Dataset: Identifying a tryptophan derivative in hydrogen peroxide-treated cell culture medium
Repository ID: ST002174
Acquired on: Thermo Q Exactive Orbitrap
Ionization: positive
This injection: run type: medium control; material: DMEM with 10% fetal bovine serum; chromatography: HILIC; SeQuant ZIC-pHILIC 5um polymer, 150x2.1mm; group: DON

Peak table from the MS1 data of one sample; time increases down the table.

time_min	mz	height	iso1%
9.40	291.100	4.0e4	-
9.40	119.025	4.0e4	-
9.40	243.094	4.0e4	-
9.42	192.059	4.4e5	-
9.42	235.079	8.8e4	-
9.42	186.076	5.8e4	-
9.42	145.067	5.7e4	-
9.44	134.081	4.2e5	-
9.44	170.092	1.3e5	-
9.44	162.089	8.2e4	-
9.44	198.037	8.1e4	-
9.44	261.054	7.3e4	-
9.44	302.080	6.7e4	-
9.44	218.102	5.5e4	-
9.44	218.113	5.1e4	-
9.44	75.100	4.8e4	-
9.46	146.081	3.1e5	-
9.46	302.135	7.9e4	-
9.46	139.050	7.1e4	-
9.46	102.092	5.5e4	-
9.46	235.912	5.5e4	-
9.46	222.097	5.1e4	-
9.46	105.043	4.8e4	-
9.46	212.262	3.9e4	-
9.48	260.196	3.1e5	13
9.48	354.160	1.7e5	-
9.48	212.151	1.6e5	-
9.48	193.095	4.9e4	-
9.50	160.133	1.5e5	-
9.52	220.070	2.2e5	8
9.52	244.078	2.1e5	-
9.52	204.086	1.7e5	16
9.52	103.033	1.5e5	-
9.52	376.142	1.0e5	-
9.52	86.061	9.1e4	-
9.55	366.115	4.0e5	14
9.55	298.047	5.9e4	-
9.55	166.064	4.0e4	-
9.59	247.128	1.1e5	-
9.59	162.074	8.3e4	-
9.59	201.123	4.0e4	-
9.61	146.086	8.7e4	-
9.61	263.159	8.4e4	-
9.61	233.914	6.7e4	-
9.61	243.108	6.2e4	-
9.61	230.113	5.9e4	-
9.61	136.062	4.9e4	-
9.64	110.072	2.0e5	-
9.64	148.097	1.7e5	-
9.64	187.144	6.2e4	-
9.64	164.981	4.7e4	-
9.64	161.038	4.0e4	-
9.64	245.125	4.0e4	-
9.66	164.067	4.6e5	3
9.66	149.026	2.2e5	-
9.66	244.128	1.9e5	10
9.66	277.089	1.1e5	-
9.66	174.089	7.3e4	-
9.66	137.984	4.3e4	-
9.66	105.074	3.9e4	-
9.68	128.954	2.3e5	-
9.73	166.013	6.1e4	-
9.75	134.118	4.5e5	-
9.77	274.186	1.7e5	12
9.77	385.128	1.6e5	10
9.77	141.051	1.1e5	-
9.77	574.094	9.7e4	19
9.77	215.175	7.6e4	-
9.77	122.007	4.3e4	-
9.80	97.992	3.0e5	-
9.80	141.029	1.4e5	-
9.80	344.090	7.6e4	-
9.84	155.154	3.9e5	7
9.84	350.087	3.3e5	12
9.84	175.107	3.2e5	-
9.84	162.984	8.4e4	-
9.84	118.079	5.8e4	-
9.87	247.057	4.2e5	-
9.87	269.039	8.7e4	-
9.87	310.095	5.5e4	-
9.89	165.936	9.5e4	-
9.89	406.131	4.2e4	-
9.91	160.108	4.6e5	6
9.91	203.102	2.8e5	6
9.94	109.081	1.6e5	-
9.94	220.063	6.6e4	-
9.94	157.080	5.2e4	-
9.96	212.151	9.5e4	-
9.96	148.042	6.1e4	-
9.96	228.014	6.1e4	-
9.96	149.059	5.1e4	-
9.98	331.098	5.3e5	9
9.98	75.027	4.3e5	-
9.98	210.017	4.0e5	4
9.98	353.080	3.6e5	10
9.98	167.053	3.2e5	-
9.98	377.140	2.2e5	13
9.98	194.048	1.8e5	-
9.98	171.063	1.2e5	-
9.98	107.075	1.0e5	-
9.98	229.049	9.6e4	-
9.98	245.026	9.3e4	-
9.98	375.062	7.7e4	-
9.98	187.989	7.1e4	-
9.98	399.122	6.9e4	-
9.98	353.068	5.9e4	-
9.98	422.024	4.5e4	-
9.98	375.049	4.1e4	-
10.00	127.123	2.1e5	-
10.00	244.030	1.3e5	-
10.00	234.997	1.1e5	-
10.00	174.062	8.8e4	-
10.00	154.043	8.4e4	-
10.00	164.995	7.8e4	-
10.00	277.128	7.0e4	-
10.00	369.045	5.3e4	-
10.00	225.990	4.4e4	-
10.00	246.180	4.3e4	-
10.00	124.043	4.3e4	-
10.00	171.070	4.2e4	-
10.03	213.015	5.3e5	5
10.03	230.042	2.1e5	12
10.03	256.979	7.8e4	-
10.03	143.118	6.4e4	-
10.03	166.131	5.5e4	-
10.03	165.976	4.5e4	-
10.07	257.066	7.2e4	-
10.07	224.112	5.8e4	-
10.09	97.040	1.2e5	-
10.09	233.062	7.6e4	-
10.12	148.097	3.4e5	-
10.12	304.099	3.4e5	10
10.12	358.125	1.6e5	13
10.12	80.948	9.9e4	-
10.12	191.079	6.7e4	-
10.12	247.128	5.7e4	-
10.12	148.060	4.5e4	-
10.14	182.033	4.4e4	-
10.17	183.086	4.5e5	4
10.17	233.106	3.8e5	6
10.17	212.039	1.2e5	-
10.17	304.086	1.1e5	-
10.17	237.113	1.1e5	-
10.17	129.055	7.9e4	-
10.17	90.055	7.6e4	-
10.17	200.112	5.6e4	-
10.17	287.059	4.3e4	-
10.17	284.133	4.0e4	-
10.19	253.104	3.6e5	9
10.19	264.107	2.2e5	11
10.19	282.202	7.5e4	-
10.19	386.091	7.2e4	-
10.19	282.033	7.1e4	-
10.19	246.096	5.4e4	-
10.19	165.076	4.7e4	-
10.22	210.097	5.7e4	-
10.22	101.017	4.6e4	-
10.24	162.076	1.8e5	-
10.24	198.010	1.6e5	-
10.24	228.107	6.0e4	-
10.26	252.143	1.8e5	9
10.26	212.037	8.3e4	-
10.26	282.029	5.4e4	-
10.31	174.087	2.3e5	6
10.31	123.117	1.3e5	-
10.31	185.119	1.1e5	-
10.31	313.982	7.4e4	-
10.31	332.094	5.5e4	-
10.33	84.081	4.2e4	-
10.36	183.098	1.4e5	-
10.36	112.076	5.7e4	-
10.36	194.009	4.2e4	-
10.38	332.146	1.7e5	-
10.38	94.046	4.5e4	-
10.41	181.037	3.9e5	-
10.41	302.070	3.3e5	-
10.41	105.090	6.7e4	-
10.41	209.153	4.2e4	-
10.41	183.034	4.1e4	-
10.41	185.027	3.9e4	-
10.43	224.212	2.0e5	13
10.43	185.210	1.1e5	-
10.43	301.073	9.2e4	-
10.43	365.549	8.4e4	-
10.43	366.548	7.5e4	-
10.43	439.064	7.1e4	-
10.43	209.987	5.6e4	-
10.46	146.117	1.5e5	-
10.46	185.118	9.1e4	-
10.46	313.545	7.9e4	-
10.46	127.039	6.2e4	-
10.48	606.061	1.5e5	-
10.48	338.083	8.4e4	-
10.48	603.066	6.3e4	-
10.48	716.024	5.7e4	-
10.48	604.063	4.4e4	-
10.48	73.035	4.3e4	-
10.51	283.109	3.6e5	-
10.51	445.162	2.5e5	-
10.55	258.261	5.2e5	-
10.55	259.253	2.1e5	-
10.55	447.162	1.5e5	-
10.55	258.165	1.4e5	-
10.55	140.010	1.2e5	-
10.55	226.193	9.9e4	-
10.57	257.608	3.3e5	-
10.57	258.410	3.3e5	-
10.57	258.610	2.7e5	-
10.57	523.198	2.1e5	-
10.57	166.026	2.0e5	-
10.57	104.088	1.3e5	-
10.57	186.936	8.8e4	-
10.57	186.162	5.3e4	-
10.60	86.097	5.0e5	-
10.60	98.984	4.2e5	-
10.60	256.964	4.1e5	-
10.60	259.262	3.4e5	-
10.60	339.048	3.1e5	-
10.60	537.193	2.8e5	-
10.60	256.973	2.6e5	-
10.60	556.053	2.3e5	53
10.60	166.062	1.6e5	-
10.60	503.050	1.5e5	-
10.60	447.051	1.4e5	-
10.60	420.549	1.4e5	-
10.60	285.108	1.4e5	-
10.60	461.622	1.3e5	-
10.60	398.146	1.2e5	-
10.60	904.784	1.2e5	-
10.60	628.321	1.2e5	-
10.60	353.431	1.0e5	-
10.60	718.021	9.4e4	-
10.60	115.405	8.3e4	-
10.60	199.036	8.2e4	-
10.60	708.073	7.7e4	-
10.60	133.842	7.6e4	-
10.63	259.035	4.5e5	-
10.63	391.052	3.7e5	-
10.63	337.090	2.5e5	-
10.63	279.253	1.1e5	-
10.63	71.073	8.0e4	-
10.63	88.356	6.8e4	-
10.63	469.198	6.2e4	-
10.63	184.118	6.2e4	-
10.66	181.037	4.9e5	-
10.66	257.958	4.8e5	-
10.66	285.046	4.7e5	-
10.66	501.052	2.7e5	-
10.66	876.068	2.3e5	-
10.66	243.043	2.0e5	-
10.66	88.064	1.9e5	-
10.66	311.547	1.8e5	-
10.66	257.819	1.6e5	-
10.66	418.552	1.5e5	-
10.66	337.050	1.4e5	-
10.66	104.126	1.2e5	-
10.66	353.427	1.1e5	-
10.66	608.057	1.1e5	-
10.66	392.050	1.0e5	-
10.66	157.078	9.8e4	-
10.66	104.088	9.8e4	-
10.66	554.554	9.7e4	-
10.66	819.071	9.4e4	-
10.66	141.067	8.6e4	-
10.66	88.087	7.8e4	-
10.66	69.812	6.0e4	-
10.69	444.055	5.3e5	29
10.69	132.105	5.2e5	-
10.69	342.043	4.4e5	-
10.69	448.049	4.3e5	-
10.69	721.054	4.3e5	-
10.69	499.055	4.1e5	-
10.69	102.128	4.0e5	-
10.69	393.049	3.5e5	-
10.69	397.645	3.4e5	-
10.69	872.074	2.9e5	-
10.69	283.049	2.9e5	-
10.69	526.196	2.8e5	59
10.69	497.058	2.7e5	-
10.69	419.551	2.0e5	-
10.69	605.062	1.7e5	-
10.69	258.050	1.6e5	-
10.69	365.549	1.6e5	-
10.69	240.099	1.6e5	-
10.69	450.047	1.5e5	-
10.69	389.055	1.3e5	-
10.69	344.040	1.3e5	-
10.69	609.057	1.3e5	-
10.69	660.062	1.3e5	-
10.69	364.551	1.2e5	-
10.69	723.051	1.2e5	-
10.69	232.043	1.1e5	-
10.69	662.059	1.1e5	-
10.69	289.040	1.0e5	-
10.69	195.122	1.0e5	-
10.69	713.565	1.0e5	57
10.69	656.068	8.6e4	-
10.69	115.404	8.3e4	-
10.69	712.566	7.4e4	-
10.69	100.530	6.6e4	-
10.69	78.267	6.2e4	-
10.69	143.064	6.2e4	-
10.71	287.043	3.3e5	-
10.71	122.081	1.9e5	-
10.71	166.086	1.8e5	-
10.71	417.554	1.7e5	-
10.71	97.029	1.5e5	-
10.71	366.548	1.5e5	-
10.71	658.065	1.2e5	-
10.71	821.068	1.1e5	-
10.71	234.040	7.7e4	-
10.71	817.074	7.4e4	-
10.74	361.086	5.3e5	-
10.74	269.094	4.6e5	45
10.74	389.178	4.4e5	-
10.74	550.061	3.2e5	-
10.74	440.060	3.1e5	-
10.74	348.069	2.8e5	-
10.74	874.071	2.8e5	76
10.74	442.058	1.9e5	-
10.74	316.055	1.8e5	-
10.74	870.076	1.2e5	-
10.74	439.063	1.0e5	-
10.74	553.556	9.8e4	-
10.74	823.066	9.1e4	-
10.74	183.034	5.2e4	-
10.76	710.069	3.4e5	-
10.76	114.066	3.1e5	-
10.76	309.128	3.0e5	-
10.76	873.072	2.8e5	-
10.76	332.107	2.5e5	-
10.76	100.564	2.5e5	-
10.76	395.046	2.1e5	-
10.76	607.059	1.9e5	-
10.76	292.115	1.8e5	-
10.76	877.067	1.8e5	-
10.76	71.038	1.6e5	-
10.76	385.153	1.4e5	-
10.76	871.076	1.4e5	-
10.76	495.061	1.2e5	-
10.76	285.082	1.2e5	-
10.76	102.036	1.1e5	-
10.76	185.139	1.0e5	-
10.76	73.035	8.8e4	-
10.76	90.061	7.8e4	-
10.76	186.937	7.3e4	-
10.76	88.357	6.3e4	-
10.76	542.067	6.0e4	-
10.76	204.086	5.3e4	-
10.79	97.076	1.2e5	-
10.79	105.090	9.2e4	-
10.79	414.064	7.8e4	-
10.79	230.046	7.2e4	-
10.79	263.145	6.8e4	-
10.81	327.140	4.5e5	-
10.81	118.123	3.6e5	-
10.81	664.115	3.4e5	19
10.81	132.159	2.8e5	-
10.81	161.092	2.2e5	-
10.81	142.047	1.7e5	-
10.81	69.168	1.5e5	-
10.81	549.063	1.4e5	-
10.81	72.081	1.3e5	-
10.81	399.137	1.2e5	-
10.81	125.050	1.2e5	-
10.81	310.549	8.0e4	-
10.81	190.084	6.6e4	-
10.81	402.132	6.1e4	-
10.81	380.150	6.0e4	-
10.81	124.040	5.5e4	-
10.84	84.045	4.0e5	-
10.84	124.073	3.7e5	-
10.84	288.086	3.1e5	-
10.84	123.055	2.5e5	-
10.84	121.063	2.4e5	-
10.84	130.134	2.2e5	-
10.84	102.037	1.8e5	-
10.84	186.075	1.6e5	-
10.84	98.060	1.4e5	-
10.84	74.049	1.3e5	-
10.84	144.065	1.2e5	-
10.84	124.087	7.8e4	-
10.84	200.072	5.1e4	-
10.84	403.075	5.0e4	-
10.84	396.128	4.8e4	-
10.86	156.042	2.3e5	-
10.86	164.029	2.1e5	-
10.86	129.066	1.4e5	-
10.86	125.051	1.3e5	-
10.86	134.083	8.7e4	-
10.86	162.127	7.9e4	-
10.86	718.020	5.4e4	-
10.86	217.129	5.1e4	-
10.86	99.044	4.6e4	-
10.86	194.009	4.1e4	-
10.89	127.039	1.2e5	-
10.89	76.040	7.6e4	-
10.89	272.079	7.4e4	-
10.89	200.139	7.3e4	-
10.89	198.147	4.8e4	-
